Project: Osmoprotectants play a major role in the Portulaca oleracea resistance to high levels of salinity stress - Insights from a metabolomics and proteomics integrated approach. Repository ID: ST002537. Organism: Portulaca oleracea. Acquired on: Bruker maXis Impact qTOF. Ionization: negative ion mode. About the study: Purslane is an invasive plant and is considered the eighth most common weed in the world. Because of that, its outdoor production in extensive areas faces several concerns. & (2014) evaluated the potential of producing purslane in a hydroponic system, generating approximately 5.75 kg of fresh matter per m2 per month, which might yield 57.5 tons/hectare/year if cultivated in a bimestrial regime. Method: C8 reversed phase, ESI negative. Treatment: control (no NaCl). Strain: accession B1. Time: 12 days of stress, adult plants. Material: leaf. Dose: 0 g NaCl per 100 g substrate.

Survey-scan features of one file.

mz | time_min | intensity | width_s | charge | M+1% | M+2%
89.0 | 1.43 | 2.2e3 | 5 | - | - | -
319.9 | 1.44 | 9.6e2 | 5 | - | - | -
133.0 | 1.44 | 6.9e4 | 5 | 1 | 4 | 1
115.0 | 1.44 | 2.7e4 | 5 | 1 | 5 | -
321.0 | 1.46 | 7.5e2 | 5 | - | - | -
111.0 | 1.48 | 1.0e3 | 6 | - | - | -
173.0 | 1.49 | 2.4e3 | 5 | - | - | -
191.0 | 1.50 | 7.8e3 | 6 | - | - | -
281.1 | 1.60 | 1.4e3 | 6 | - | - | -
89.0 | 1.64 | 8.1e2 | 5 | - | - | -
503.2 | 1.68 | 1.9e3 | 4 | - | - | -
173.0 | 1.68 | 7.0e2 | 3 | - | - | -
549.2 | 1.70 | 3.8e3 | 4 | 1 | 20 | -
97.0 | 1.74 | 1.0e3 | 5 | - | - | -
145.0 | 1.75 | 1.9e3 | 7 | - | - | -
133.0 | 1.75 | 5.4e2 | 3 | - | - | -
101.0 | 1.76 | 1.2e3 | 7 | - | - | -
297.1 | 1.92 | 8.3e2 | 7 | - | - | -
97.0 | 1.95 | 6.8e2 | 11 | - | - | -
603.2 | 2.00 | 8.5e2 | 5 | - | - | -
337.1 | 2.40 | 5.4e2 | 5 | - | - | -
97.0 | 2.43 | 6.6e2 | 2 | - | - | -
421.0 | 2.49 | 1.2e3 | 10 | - | - | -
97.0 | 2.52 | 7.2e2 | 4 | - | - | -
407.0 | 2.53 | 8.6e2 | 7 | - | - | -
436.0 | 2.54 | 5.3e3 | 8 | 1 | 23 | -
101.0 | 2.54 | 1.0e3 | 6 | - | - | -
87.0 | 2.55 | 1.1e4 | 7 | - | - | -
191.0 | 2.55 | 1.7e5 | 8 | 1 | 5 | -
129.0 | 2.55 | 7.5e3 | 7 | - | - | -
85.0 | 2.55 | 7.0e3 | 7 | - | - | -
405.0 | 2.55 | 4.6e3 | 11 | - | - | -
111.0 | 2.56 | 6.8e4 | 7 | 1 | 5 | -
131.0 | 2.56 | 2.6e3 | 7 | - | - | -
147.0 | 2.56 | 1.0e3 | 7 | - | - | -
173.0 | 2.57 | 6.3e3 | 8 | - | - | -
383.0 | 2.57 | 1.3e3 | 10 | - | - | -
193.0 | 2.58 | 2.0e3 | 8 | - | - | -
155.0 | 2.58 | 7.0e2 | 5 | - | - | -
97.0 | 2.74 | 5.1e2 | 4 | - | - | -
203.0 | 2.75 | 4.9e3 | 6 | - | - | -
297.1 | 2.83 | 8.8e2 | 9 | - | - | -
97.0 | 3.18 | 5.2e2 | 5 | - | - | -
117.0 | 3.39 | 7.3e2 | 3 | - | - | -
147.0 | 3.56 | 1.0e3 | 9 | - | - | -
166.1 | 3.62 | 1.5e3 | 10 | - | - | -
540.1 | 4.84 | 1.1e3 | 2 | - | - | -
113.0 | 4.95 | 6.1e2 | 13 | - | - | -
265.1 | 5.05 | 8.6e2 | 3 | - | - | -
513.1 | 5.09 | 1.3e3 | 6 | - | - | -
645.2 | 5.34 | 1.1e3 | 3 | - | - | -
113.0 | 5.50 | 7.8e2 | 13 | - | - | -
329.1 | 5.60 | 7.0e2 | 2 | - | - | -
113.0 | 5.66 | 7.7e2 | 10 | - | - | -
645.2 | 5.66 | 9.3e2 | 4 | - | - | -
113.0 | 5.73 | 7.7e2 | 10 | - | - | -
401.1 | 5.86 | 9.3e2 | 3 | - | - | -
209.0 | 5.95 | 8.5e2 | 4 | - | - | -
777.2 | 5.95 | 6.4e2 | 2 | - | - | -
371.1 | 5.96 | 7.2e2 | 4 | - | - | -
301.1 | 5.97 | 2.2e3 | 3 | - | - | -
434.1 | 6.13 | 1.4e3 | 3 | - | - | -
409.0 | 6.22 | 6.9e2 | 2 | - | - | -
503.1 | 6.31 | 1.8e3 | 3 | - | - | -
315.1 | 6.33 | 2.0e3 | 3 | - | - | -
477.2 | 6.37 | 1.2e3 | 2 | - | - | -
401.1 | 6.38 | 1.4e3 | 3 | - | - | -
209.0 | 6.41 | 8.6e2 | 6 | - | - | -
620.2 | 6.42 | 4.7e3 | 3 | 1 | 24 | -
331.1 | 6.42 | 1.5e3 | 3 | - | - | -
329.1 | 6.43 | 8.3e2 | 3 | - | - | -
209.0 | 6.44 | 1.2e3 | 3 | - | - | -
371.1 | 6.45 | 1.8e3 | 4 | - | - | -
153.1 | 6.47 | 1.2e3 | 4 | - | - | -
293.1 | 6.48 | 8.6e2 | 3 | - | - | -
631.2 | 6.52 | 2.4e4 | 2 | 1 | 31 | 6
351.1 | 6.53 | 4.6e3 | 5 | - | - | -
315.1 | 6.53 | 1.7e5 | 4 | 1 | 11 | 1
353.1 | 6.54 | 2.0e3 | 4 | - | - | -
361.1 | 6.54 | 1.2e3 | 4 | - | - | -
653.2 | 6.54 | 1.5e3 | 4 | - | - | -
329.1 | 6.54 | 6.5e2 | 2 | - | - | -
352.1 | 6.55 | 9.0e2 | 4 | - | - | -
383.1 | 6.57 | 1.3e3 | 7 | - | - | -
355.1 | 6.57 | 1.1e3 | 5 | - | - | -
313.1 | 6.61 | 7.6e2 | 4 | - | - | -
209.0 | 6.62 | 2.8e3 | 5 | - | - | -
371.1 | 6.63 | 3.0e3 | 4 | - | - | -
191.0 | 6.64 | 8.2e2 | 6 | - | - | -
209.0 | 6.64 | 1.4e3 | 8 | - | - | -
503.1 | 6.76 | 5.7e2 | 1 | - | - | -
409.1 | 6.81 | 1.9e3 | 2 | - | - | -
209.0 | 6.83 | 6.5e2 | 3 | - | - | -
179.0 | 6.86 | 1.9e3 | 4 | - | - | -
341.1 | 6.88 | 4.9e3 | 4 | 1 | 21 | -
209.0 | 6.89 | 9.0e2 | 3 | - | - | -
355.1 | 6.91 | 1.0e3 | 5 | - | - | -
203.1 | 6.92 | 1.6e3 | 3 | - | - | -
371.1 | 6.93 | 7.1e2 | 4 | - | - | -
209.0 | 6.94 | 8.5e2 | 5 | - | - | -
209.0 | 6.96 | 1.2e3 | 4 | - | - | -
191.0 | 6.99 | 7.6e2 | 6 | - | - | -
355.1 | 7.01 | 1.9e3 | 5 | - | - | -
299.1 | 7.01 | 1.7e3 | 3 | - | - | -
409.2 | 7.01 | 1.4e3 | 3 | - | - | -
345.1 | 7.02 | 1.3e3 | 4 | - | - | -
285.1 | 7.03 | 2.4e3 | 4 | - | - | -
341.1 | 7.03 | 1.8e3 | 4 | - | - | -
447.2 | 7.09 | 1.4e3 | 4 | - | - | -
355.1 | 7.19 | 1.3e3 | 3 | - | - | -
191.0 | 7.24 | 1.8e3 | 8 | - | - | -
355.1 | 7.24 | 4.5e3 | 8 | - | - | -
377.0 | 7.25 | 7.8e2 | 6 | - | - | -
209.0 | 7.26 | 2.3e3 | 5 | - | - | -
356.1 | 7.26 | 9.8e2 | 8 | - | - | -
357.1 | 7.35 | 1.1e3 | 2 | - | - | -
385.1 | 7.35 | 7.5e2 | 3 | - | - | -
439.2 | 7.38 | 1.2e3 | 5 | - | - | -
341.1 | 7.38 | 2.9e3 | 4 | - | - | -
179.0 | 7.39 | 7.2e2 | 2 | - | - | -
401.2 | 7.42 | 2.0e3 | 4 | - | - | -
437.2 | 7.42 | 8.8e2 | 3 | - | - | -
447.2 | 7.43 | 1.3e3 | 4 | - | - | -
415.2 | 7.43 | 6.0e3 | 4 | 1 | 22 | -
191.1 | 7.45 | 1.0e3 | 3 | - | - | -
353.1 | 7.45 | 1.5e3 | 5 | - | - | -
385.1 | 7.48 | 1.2e3 | 8 | - | - | -
209.0 | 7.50 | 7.7e2 | 5 | - | - | -
191.0 | 7.51 | 1.2e3 | 8 | - | - | -
355.1 | 7.52 | 2.2e3 | 6 | - | - | -
399.2 | 7.53 | 1.1e3 | 3 | - | - | -
416.1 | 7.53 | 1.7e3 | 4 | - | - | -
207.1 | 7.55 | 1.6e4 | 4 | 1 | 11 | 5
348.1 | 7.55 | 1.2e4 | 3 | 1 | 16 | -
697.2 | 7.55 | 8.2e2 | 2 | - | - | -
304.1 | 7.55 | 4.3e3 | 4 | 1 | 25 | -
387.2 | 7.57 | 5.9e3 | 3 | 1 | 16 | -
351.1 | 7.58 | 6.0e2 | 3 | - | - | -
191.0 | 7.63 | 7.1e2 | 6 | - | - | -
395.2 | 7.63 | 6.8e2 | 2 | - | - | -
356.1 | 7.64 | 5.9e2 | 3 | - | - | -
209.0 | 7.65 | 1.2e3 | 5 | - | - | -
355.1 | 7.66 | 3.2e3 | 6 | - | - | -
423.1 | 7.69 | 7.4e2 | 3 | - | - | -
355.1 | 7.70 | 1.2e4 | 3 | 1 | 15 | -
193.1 | 7.70 | 3.4e3 | 3 | - | - | -
433.2 | 7.70 | 2.1e3 | 4 | - | - | -
387.2 | 7.74 | 1.4e4 | 5 | 1 | 16 | -
431.2 | 7.75 | 4.6e3 | 4 | 1 | 21 | -
391.2 | 7.75 | 6.4e2 | 3 | - | - | -
455.2 | 7.75 | 7.9e2 | 2 | - | - | -
165.0 | 7.76 | 1.8e3 | 12 | - | - | -
341.1 | 7.79 | 2.5e3 | 4 | - | - | -
385.1 | 7.79 | 8.0e2 | 4 | - | - | -
121.0 | 7.80 | 1.3e3 | 12 | - | - | -
501.6 | 7.82 | 2.0e3 | 3 | - | - | -
502.1 | 7.83 | 8.4e2 | 2 | - | - | -
385.1 | 7.85 | 8.6e2 | 6 | - | - | -
431.2 | 7.89 | 2.8e3 | 4 | 1 | 25 | -
305.1 | 7.91 | 1.1e3 | 3 | - | - | -
389.2 | 7.92 | 6.4e2 | 3 | - | - | -
639.2 | 7.93 | 1.6e3 | 3 | - | - | -
415.2 | 7.98 | 3.3e3 | 4 | 1 | 26 | -
351.1 | 7.98 | 3.2e3 | 4 | - | - | -
307.1 | 8.00 | 1.4e3 | 4 | - | - | -
433.2 | 8.02 | 3.3e3 | 3 | 1 | 23 | -
431.2 | 8.04 | 1.0e3 | 5 | - | - | -
387.2 | 8.05 | 5.1e3 | 3 | 1 | 28 | -
361.1 | 8.06 | 8.7e2 | 4 | - | - | -
373.1 | 8.08 | 7.8e2 | 3 | - | - | -
494.1 | 8.10 | 1.5e3 | 4 | - | - | -
391.1 | 8.10 | 1.4e3 | 4 | - | - | -
493.6 | 8.11 | 3.3e3 | 4 | 1 | 23 | -
508.6 | 8.15 | 2.3e3 | 4 | 1 | 37 | -
509.1 | 8.15 | 1.2e3 | 4 | - | - | -
415.2 | 8.24 | 1.6e3 | 3 | - | - | -
591.2 | 8.28 | 8.3e2 | 7 | - | - | -
371.1 | 8.29 | 7.5e2 | 3 | - | - | -
856.2 | 8.35 | 6.6e2 | 3 | - | - | -
431.2 | 8.38 | 2.4e3 | 4 | - | - | -
365.1 | 8.39 | 3.2e3 | 4 | - | - | -
377.2 | 8.39 | 1.2e3 | 4 | - | - | -
485.6 | 8.41 | 5.5e2 | 2 | - | - | -
1003.3 | 8.41 | 1.2e3 | 3 | - | - | -
500.6 | 8.42 | 5.4e3 | 3 | 1 | 22 | -
1002.3 | 8.43 | 3.2e3 | 3 | - | - | -
501.1 | 8.43 | 3.1e3 | 4 | - | - | -
449.2 | 8.59 | 1.2e3 | 3 | - | - | -
363.1 | 8.60 | 1.0e3 | 3 | - | - | -
596.7 | 8.63 | 1.1e3 | 3 | - | - | -
401.2 | 8.66 | 2.3e3 | 4 | - | - | -
840.2 | 8.70 | 1.5e3 | 4 | 1 | 50 | -
591.2 | 8.72 | 7.1e2 | 2 | - | - | -
581.7 | 8.77 | 9.0e2 | 3 | - | - | -
870.2 | 8.77 | 8.9e2 | 3 | - | - | -
581.2 | 8.78 | 1.2e3 | 3 | - | - | -
477.1 | 8.80 | 1.3e3 | 3 | - | - | -
405.2 | 8.81 | 9.2e2 | 3 | - | - | -
399.2 | 8.84 | 3.8e4 | 4 | 1 | 17 | 3
467.2 | 8.84 | 1.2e3 | 4 | - | - | -
373.2 | 8.85 | 6.8e2 | 4 | - | - | -
521.2 | 8.92 | 1.3e3 | 4 | - | - | -
356.2 | 8.92 | 9.8e2 | 3 | - | - | -
603.7 | 8.97 | 8.2e2 | 3 | - | - | -
377.1 | 8.98 | 8.4e2 | 5 | - | - | -
193.1 | 9.03 | 7.0e2 | 2 | - | - | -
373.2 | 9.06 | 8.6e2 | 3 | - | - | -
588.7 | 9.10 | 1.2e3 | 4 | - | - | -
589.2 | 9.11 | 8.0e2 | 3 | - | - | -
354.2 | 9.16 | 9.1e3 | 5 | 1 | 19 | -
373.1 | 9.16 | 2.0e3 | 4 | - | - | -
429.2 | 9.17 | 2.3e3 | 4 | - | - | -
415.2 | 9.26 | 8.0e2 | 2 | - | - | -
577.2 | 9.44 | 1.4e3 | 4 | - | - | -
431.2 | 9.54 | 4.6e3 | 4 | 1 | 23 | -
453.2 | 9.56 | 5.8e2 | 1 | - | - | -
187.1 | 9.61 | 1.2e3 | 4 | - | - | -
340.2 | 9.70 | 1.3e3 | 4 | - | - | -
221.1 | 9.83 | 1.2e3 | 4 | - | - | -
459.3 | 9.84 | 1.2e3 | 4 | - | - | -
340.2 | 9.89 | 1.5e3 | 4 | - | - | -
373.2 | 9.92 | 7.1e2 | 2 | - | - | -
338.2 | 9.99 | 1.0e4 | 5 | - | - | -
339.2 | 10.01 | 1.8e3 | 5 | - | - | -
339.2 | 10.14 | 8.6e2 | 4 | - | - | -
563.2 | 10.24 | 6.2e2 | 4 | - | - | -
562.2 | 10.27 | 1.5e3 | 4 | - | - | -
561.2 | 10.29 | 5.0e3 | 4 | - | - | -
235.9 | 10.36 | 6.5e2 | 3 | - | - | -
175.0 | 10.43 | 6.0e2 | 3 | - | - | -
486.3 | 10.57 | 8.5e3 | 4 | 1 | 28 | -
235.9 | 10.65 | 5.9e2 | 3 | - | - | -
175.0 | 10.70 | 5.5e2 | 3 | - | - | -
235.9 | 10.78 | 7.7e2 | 3 | - | - | -
116.9 | 10.90 | 7.2e2 | 3 | - | - | -
235.9 | 10.92 | 5.7e2 | 3 | - | - | -
575.2 | 10.99 | 1.4e3 | 4 | - | - | -
116.9 | 11.01 | 7.3e2 | 6 | - | - | -
441.3 | 11.17 | 9.2e2 | 4 | - | - | -
575.2 | 11.26 | 7.2e2 | 2 | - | - | -
325.2 | 11.26 | 5.9e2 | 5 | - | - | -
393.2 | 11.27 | 7.0e2 | 4 | - | - | -
357.2 | 11.27 | 1.8e3 | 5 | - | - | -
315.2 | 11.29 | 5.9e2 | 5 | - | - | -
325.2 | 11.41 | 7.4e2 | 7 | - | - | -
175.0 | 11.41 | 5.9e2 | 9 | - | - | -
338.2 | 11.47 | 2.0e3 | 5 | 1 | 33 | -
235.9 | 11.48 | 7.4e2 | 11 | - | - | -
242.2 | 11.57 | 2.5e3 | 6 | - | - | -
235.9 | 11.67 | 8.4e2 | 23 | - | - | -
325.2 | 11.75 | 1.1e3 | 27 | - | - | -
235.9 | 12.03 | 6.7e2 | 4 | - | - | -
146.9 | 12.17 | 5.0e2 | 3 | - | - | -
311.2 | 12.19 | 6.6e2 | 4 | - | - | -
311.2 | 12.32 | 6.1e2 | 5 | - | - | -
297.2 | 12.34 | 1.8e3 | 27 | - | - | -
441.3 | 12.37 | 1.2e3 | 4 | - | - | -
175.0 | 12.40 | 7.2e2 | 5 | - | - | -
235.9 | 12.48 | 9.0e2 | 37 | - | - | -
190.9 | 12.53 | 7.2e2 | 4 | - | - | -
326.2 | 12.69 | 5.4e2 | 3 | - | - | -
115.9 | 12.73 | 7.8e2 | 12 | - | - | -
175.0 | 12.74 | 7.2e2 | 4 | - | - | -
235.9 | 12.78 | 6.4e2 | 6 | - | - | -
243.2 | 12.81 | 9.7e2 | 4 | - | - | -
175.0 | 12.83 | 7.2e2 | 6 | - | - | -
235.9 | 12.91 | 6.4e2 | 3 | - | - | -
326.2 | 12.96 | 6.2e2 | 4 | - | - | -
190.9 | 12.98 | 6.7e2 | 10 | - | - | -
117.9 | 13.00 | 7.2e2 | 4 | - | - | -
297.2 | 13.06 | 7.4e2 | 2 | - | - | -
190.9 | 13.11 | 6.7e2 | 9 | - | - | -
321.1 | 13.24 | 3.5e4 | 4 | 1 | 14 | -
389.1 | 13.24 | 2.0e3 | 5 | - | - | -
277.1 | 13.24 | 5.9e3 | 4 | 1 | 16 | -
421.1 | 13.25 | 7.2e2 | 2 | - | - | -
323.1 | 13.25 | 7.8e2 | 4 | - | - | -
116.9 | 13.29 | 4.6e3 | 17 | - | - | -
312.2 | 13.36 | 6.2e2 | 4 | - | - | -
190.9 | 13.44 | 6.3e2 | 3 | - | - | -
116.9 | 13.44 | 5.3e3 | 10 | - | - | -
311.2 | 13.45 | 2.7e3 | 24 | - | - | -
311.2 | 13.48 | 2.8e3 | 2 | - | - | -
190.9 | 13.54 | 6.0e2 | 4 | - | - | -
297.2 | 13.55 | 6.4e2 | 3 | - | - | -
309.2 | 13.56 | 1.2e3 | 18 | - | - | -
277.1 | 13.60 | 1.5e3 | 5 | - | - | -
149.0 | 13.61 | 8.0e2 | 2 | - | - | -
321.1 | 13.62 | 2.6e4 | 4 | 1 | 17 | -
389.1 | 13.62 | 1.9e3 | 6 | - | - | -
192.9 | 13.79 | 7.8e2 | 9 | - | - | -
90.9 | 13.80 | 6.2e2 | 8 | - | - | -
311.2 | 13.92 | 1.9e4 | 18 | - | - | -
89.0 | 13.95 | 6.0e2 | 4 | - | - | -
379.2 | 13.96 | 1.1e3 | 22 | - | - | -
297.2 | 13.96 | 8.3e2 | 9 | - | - | -
313.2 | 13.98 | 1.1e3 | 18 | - | - | -
114.9 | 13.99 | 6.6e2 | 6 | - | - | -
321.1 | 14.02 | 3.2e3 | 10 | - | - | -
90.9 | 14.05 | 7.9e2 | 6 | - | - | -
311.2 | 14.08 | 1.7e4 | 34 | - | - | -
297.2 | 14.12 | 6.6e2 | 9 | - | - | -
312.2 | 14.12 | 3.5e3 | 26 | - | - | -
90.9 | 14.13 | 8.2e2 | 4 | - | - | -
114.9 | 14.15 | 5.8e2 | 2 | - | - | -
427.1 | 14.17 | 6.9e2 | 7 | - | - | -
389.1 | 14.19 | 1.3e3 | 8 | - | - | -
462.1 | 14.20 | 7.9e2 | 7 | - | - | -
321.1 | 14.21 | 2.5e5 | 5 | 1 | 14 | 1
277.1 | 14.21 | 6.9e4 | 5 | 1 | 11 | -
421.1 | 14.21 | 8.2e3 | 5 | 1 | 25 | 20
665.3 | 14.21 | 2.4e3 | 5 | 1 | 39 | -
121.0 | 14.22 | 1.1e3 | 6 | - | - | -
216.9 | 14.22 | 6.7e2 | 6 | - | - | -
279.2 | 14.23 | 1.1e3 | 6 | - | - | -
461.1 | 14.24 | 1.7e3 | 8 | - | - | -
411.1 | 14.25 | 1.4e3 | 9 | - | - | -
114.9 | 14.26 | 7.1e2 | 3 | - | - | -
297.2 | 14.26 | 6.3e2 | 4 | - | - | -
340.2 | 14.33 | 5.4e2 | 2 | - | - | -
89.0 | 14.34 | 7.4e2 | 4 | - | - | -
216.9 | 14.34 | 6.0e2 | 4 | - | - | -
326.2 | 14.37 | 6.6e2 | 3 | - | - | -
114.9 | 14.40 | 9.2e2 | 9 | - | - | -
90.9 | 14.51 | 1.1e3 | 48 | - | - | -
114.9 | 14.53 | 7.3e2 | 3 | - | - | -
192.9 | 14.57 | 1.2e3 | 51 | - | - | -
313.2 | 14.59 | 8.3e2 | 25 | - | - | -
146.9 | 14.59 | 8.0e2 | 16 | - | - | -
379.2 | 14.62 | 1.1e3 | 36 | - | - | -
216.9 | 14.62 | 6.3e2 | 3 | - | - | -
291.2 | 14.67 | 2.6e3 | 8 | 1 | 24 | -
359.1 | 14.68 | 5.8e2 | 4 | - | - | -
184.9 | 14.79 | 7.1e2 | 4 | - | - | -
216.9 | 14.79 | 6.7e2 | 16 | - | - | -
353.2 | 14.82 | 8.8e2 | 13 | - | - | -
118.9 | 14.86 | 6.8e2 | 5 | - | - | -
305.2 | 14.87 | 3.2e3 | 2 | - | - | -
146.9 | 14.88 | 6.4e2 | 7 | - | - | -
277.1 | 14.91 | 2.9e3 | 7 | - | - | -
256.8 | 14.96 | 5.8e2 | 3 | - | - | -
307.2 | 14.97 | 7.9e2 | 5 | - | - | -
453.1 | 14.97 | 7.8e2 | 5 | - | - | -
322.1 | 14.98 | 8.8e2 | 24 | - | - | -
305.2 | 15.00 | 3.1e4 | 6 | 1 | 15 | -
445.1 | 15.00 | 1.0e3 | 6 | - | - | -
373.2 | 15.01 | 5.5e3 | 6 | 1 | 21 | -
407.2 | 15.03 | 7.4e2 | 7 | - | - | -
118.9 | 15.07 | 8.6e2 | 11 | - | - | -
216.9 | 15.08 | 7.4e2 | 2 | - | - | -
184.9 | 15.12 | 8.9e2 | 10 | - | - | -
192.9 | 15.15 | 5.8e2 | 2 | - | - | -
249.0 | 15.17 | 7.0e2 | 4 | - | - | -
216.9 | 15.17 | 6.8e2 | 3 | - | - | -
200.9 | 15.20 | 5.6e2 | 4 | - | - | -
319.2 | 15.22 | 2.1e3 | 8 | - | - | -
299.3 | 15.22 | 1.0e3 | 8 | - | - | -
256.8 | 15.23 | 6.2e2 | 5 | - | - | -
144.9 | 15.30 | 4.8e3 | 17 | - | - | -
434.3 | 15.30 | 6.0e2 | 5 | - | - | -
339.2 | 15.33 | 9.2e3 | 97 | - | - | -
117.9 | 15.34 | 2.3e3 | 22 | - | - | -
184.9 | 15.34 | 6.8e2 | 3 | - | - | -
118.9 | 15.35 | 9.7e2 | 31 | - | - | -
200.9 | 15.40 | 7.0e2 | 8 | - | - | -
116.9 | 15.41 | 2.0e4 | 95 | - | - | -
114.9 | 15.43 | 1.2e3 | 32 | - | - | -
184.9 | 15.49 | 5.9e2 | 5 | - | - | -
99.9 | 15.53 | 8.4e3 | 69 | - | - | -
132.9 | 15.54 | 2.8e3 | 56 | - | - | -
115.9 | 15.55 | 4.3e4 | 68 | - | - | -
312.8 | 15.55 | 7.2e2 | 19 | - | - | -
160.9 | 15.55 | 7.2e2 | 15 | - | - | -
184.9 | 15.58 | 5.8e2 | 3 | - | - | -
379.2 | 15.59 | 6.7e2 | 2 | - | - | -
212.9 | 15.60 | 8.9e2 | 28 | - | - | -
144.9 | 15.61 | 7.8e3 | 60 | - | - | -
99.9 | 15.63 | 8.4e3 | 69 | - | - | -
100.9 | 15.63 | 1.6e3 | 21 | - | - | -
200.9 | 15.66 | 7.1e2 | 9 | - | - | -
379.2 | 15.66 | 6.0e2 | 2 | - | - | -
145.9 | 15.68 | 1.2e3 | 70 | - | - | -
265.1 | 15.68 | 5.3e2 | 3 | - | - | -
434.3 | 15.69 | 6.7e2 | 8 | - | - | -
113.9 | 15.73 | 1.8e3 | 44 | - | - | -
121.0 | 15.73 | 7.6e2 | 25 | - | - | -
184.9 | 15.74 | 6.8e2 | 3 | - | - | -
409.2 | 15.78 | 8.2e2 | 4 | - | - | -
103.0 | 15.78 | 6.4e2 | 5 | - | - | -
455.3 | 15.79 | 7.8e2 | 4 | - | - | -
407.2 | 15.79 | 1.4e3 | 68 | - | - | -
340.2 | 15.84 | 1.9e3 | 108 | - | - | -
322.1 | 15.85 | 9.8e2 | 96 | - | - | -
434.3 | 15.88 | 5.6e2 | 4 | - | - | -
89.0 | 15.89 | 3.1e3 | 88 | - | - | -
265.1 | 15.89 | 7.7e2 | 4 | - | - | -
160.9 | 15.92 | 7.4e2 | 8 | - | - | -
103.0 | 15.93 | 8.4e2 | 3 | - | - | -
434.3 | 15.94 | 6.0e2 | 2 | - | - | -
312.8 | 15.94 | 5.7e2 | 3 | - | - | -
